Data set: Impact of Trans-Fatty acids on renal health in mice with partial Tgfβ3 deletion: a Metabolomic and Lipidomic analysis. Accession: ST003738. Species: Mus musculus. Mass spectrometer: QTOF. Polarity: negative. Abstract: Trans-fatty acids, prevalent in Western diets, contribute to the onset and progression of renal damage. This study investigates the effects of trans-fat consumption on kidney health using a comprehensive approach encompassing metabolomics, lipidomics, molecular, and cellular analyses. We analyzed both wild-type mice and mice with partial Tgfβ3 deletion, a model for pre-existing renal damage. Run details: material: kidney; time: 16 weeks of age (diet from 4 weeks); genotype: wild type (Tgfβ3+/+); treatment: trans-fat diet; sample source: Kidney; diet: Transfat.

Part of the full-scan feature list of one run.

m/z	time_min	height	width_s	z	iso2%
714.501	12.91	8.8e2	35	-	-
804.480	12.93	1.5e3	26	-	-
977.019	12.95	1.4e3	9	2	-
338.875	12.95	9.7e2	44	-	-
839.506	12.95	8.7e2	36	-	-
818.516	12.96	1.2e3	37	-	-
893.086	12.98	1.5e3	95	-	-
608.038	12.98	1.3e3	168	-	-
143.898	12.98	9.3e2	57	-	-
320.886	12.98	9.2e2	54	-	-
917.534	13.00	1.1e3	26	-	-
413.003	13.01	1.2e3	248	-	-
522.993	13.01	8.7e2	21	-	-
385.982	13.03	3.2e3	250	-	-
935.593	13.03	1.2e3	22	-	-
241.058	13.03	1.1e3	164	-	-
597.011	13.06	8.7e2	37	-	-
473.400	13.08	1.7e3	54	-	-
916.530	13.08	1.2e3	30	-	-
327.185	13.08	1.2e3	109	-	-
949.503	13.08	1.2e3	29	1	-
129.868	13.08	9.7e2	45	-	-
221.975	13.08	9.1e2	12	-	-
810.515	13.10	1.5e3	9	-	-
773.525	13.10	1.3e3	56	-	-
896.081	13.10	9.4e2	108	-	-
159.893	13.11	1.2e3	82	-	-
832.544	13.13	1.8e3	45	-	-
893.528	13.13	1.3e3	21	-	-
373.045	13.13	8.9e2	29	-	-
694.481	13.15	1.7e3	15	1	-
420.845	13.15	9.8e2	52	-	-
255.941	13.16	1.1e3	5	-	-
129.976	13.16	1.0e3	23	-	-
316.948	13.16	9.5e2	64	-	-
952.104	13.16	8.7e2	67	-	-
892.528	13.18	2.2e3	15	-	-
892.483	13.18	1.9e3	23	-	-
901.506	13.18	1.3e3	24	-	-
330.953	13.18	1.1e3	58	-	-
